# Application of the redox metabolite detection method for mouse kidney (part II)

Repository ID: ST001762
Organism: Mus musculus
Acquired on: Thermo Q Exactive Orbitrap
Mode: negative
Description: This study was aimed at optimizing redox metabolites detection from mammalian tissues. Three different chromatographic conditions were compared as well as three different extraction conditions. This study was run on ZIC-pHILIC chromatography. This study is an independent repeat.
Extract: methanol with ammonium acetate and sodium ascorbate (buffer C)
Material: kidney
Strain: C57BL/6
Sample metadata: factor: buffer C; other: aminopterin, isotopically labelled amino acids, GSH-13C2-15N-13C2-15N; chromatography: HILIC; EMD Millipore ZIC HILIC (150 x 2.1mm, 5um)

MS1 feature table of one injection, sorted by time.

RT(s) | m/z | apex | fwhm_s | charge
597 | 319.044 | 8.7e4 | 10 | -
597 | 468.001 | 7.8e4 | 8 | -
598 | 76.970 | 5.5e5 | 73 | -
598 | 216.135 | 2.8e5 | 14 | -
598 | 191.010 | 2.8e5 | 15 | -
598 | 546.099 | 2.6e5 | 6 | 1
598 | 609.089 | 1.9e5 | 9 | 1
598 | 448.005 | 1.9e5 | 14 | -
598 | 116.983 | 1.4e5 | 11 | -
598 | 468.052 | 1.4e5 | 9 | -
598 | 145.062 | 1.2e5 | 30 | -
598 | 273.942 | 9.3e4 | 6 | -
598 | 285.120 | 9.2e4 | 6 | -
598 | 237.055 | 9.2e4 | 4 | -
598 | 370.023 | 8.8e4 | 9 | -
600 | 270.932 | 6.2e5 | 9 | 1
600 | 401.027 | 6.0e5 | 7 | 1
600 | 598.037 | 3.9e5 | 7 | 1
600 | 290.968 | 3.6e5 | 13 | -
600 | 371.019 | 2.7e5 | 8 | -
600 | 334.126 | 2.2e5 | 12 | -
600 | 495.101 | 2.0e5 | 9 | 2
600 | 365.003 | 2.0e5 | 7 | -
600 | 129.024 | 1.6e5 | 7 | -
600 | 385.016 | 1.4e5 | 10 | -
600 | 127.004 | 1.4e5 | 23 | -
600 | 467.005 | 1.3e5 | 7 | -
600 | 312.937 | 1.3e5 | 5 | -
600 | 329.732 | 1.1e5 | 5 | -
600 | 260.023 | 1.0e5 | 12 | -
600 | 640.034 | 9.9e4 | 14 | -
600 | 250.145 | 9.3e4 | 5 | -
600 | 323.015 | 8.6e4 | 8 | -
600 | 338.045 | 8.1e4 | 9 | -
600 | 480.184 | 7.9e4 | 15 | -
600 | 404.990 | 7.9e4 | 12 | -
600 | 239.060 | 7.9e4 | 7 | -
600 | 386.979 | 7.8e4 | 8 | -
601 | 439.050 | 2.4e5 | 11 | -
602 | 211.001 | 8.1e5 | 15 | -
602 | 116.929 | 7.1e5 | 25 | -
602 | 495.043 | 6.2e5 | 8 | 1
602 | 228.945 | 5.8e5 | 6 | -
602 | 290.945 | 5.4e5 | 15 | 1
602 | 421.039 | 5.3e5 | 11 | 1
602 | 176.057 | 5.1e5 | 17 | -
602 | 191.011 | 3.6e5 | 13 | -
602 | 147.024 | 3.0e5 | 9 | -
602 | 212.507 | 1.7e5 | 12 | -
602 | 447.959 | 1.6e5 | 7 | -
602 | 445.052 | 1.6e5 | 9 | -
602 | 144.030 | 1.4e5 | 18 | -
602 | 117.023 | 1.4e5 | 7 | -
602 | 465.970 | 1.3e5 | 11 | -
602 | 448.995 | 1.2e5 | 9 | -
602 | 308.956 | 1.1e5 | 14 | -
602 | 221.067 | 1.1e5 | 6 | -
602 | 553.047 | 9.6e4 | 6 | -
602 | 422.954 | 9.4e4 | 6 | -
602 | 348.046 | 8.8e4 | 8 | -
602 | 584.124 | 7.9e4 | 7 | -
604 | 466.003 | 4.7e5 | 14 | -
604 | 337.056 | 4.0e5 | 12 | 1
604 | 162.041 | 3.7e5 | 19 | -
604 | 129.024 | 2.3e5 | 17 | -
604 | 447.991 | 2.3e5 | 12 | -
604 | 230.022 | 2.2e5 | 13 | -
604 | 112.988 | 1.5e5 | 9 | -
604 | 293.045 | 1.2e5 | 19 | -
604 | 620.021 | 1.2e5 | 9 | -
604 | 220.029 | 9.4e4 | 7 | -
604 | 446.119 | 9.0e4 | 8 | -
604 | 364.057 | 8.1e4 | 14 | -
605 | 365.054 | 3.5e5 | 11 | -
605 | 647.067 | 9.4e4 | 13 | -
606 | 90.971 | 4.8e5 | 90 | -
606 | 353.076 | 4.8e5 | 14 | 1
606 | 148.531 | 4.6e5 | 13 | -
606 | 280.023 | 4.1e5 | 12 | -
606 | 213.002 | 3.0e5 | 27 | -
606 | 211.035 | 2.7e5 | 29 | -
606 | 86.033 | 1.5e5 | 21 | -
606 | 236.078 | 1.2e5 | 13 | -
606 | 461.025 | 1.2e5 | 15 | -
606 | 320.110 | 1.0e5 | 15 | -
606 | 492.077 | 9.0e4 | 11 | -
606 | 174.052 | 8.8e4 | 15 | -
606 | 275.101 | 8.3e4 | 11 | -
606 | 175.019 | 8.2e4 | 15 | -
608 | 533.066 | 7.6e5 | 12 | 1
608 | 130.999 | 5.6e5 | 30 | -
608 | 247.049 | 5.1e5 | 13 | -
608 | 191.011 | 5.1e5 | 19 | -
608 | 443.014 | 4.5e5 | 18 | 1
608 | 403.062 | 4.3e5 | 23 | 1
608 | 191.027 | 3.5e5 | 22 | -
608 | 147.035 | 3.4e5 | 21 | -
608 | 218.104 | 2.0e5 | 11 | -
608 | 493.027 | 1.8e5 | 9 | -
608 | 217.016 | 1.8e5 | 26 | -
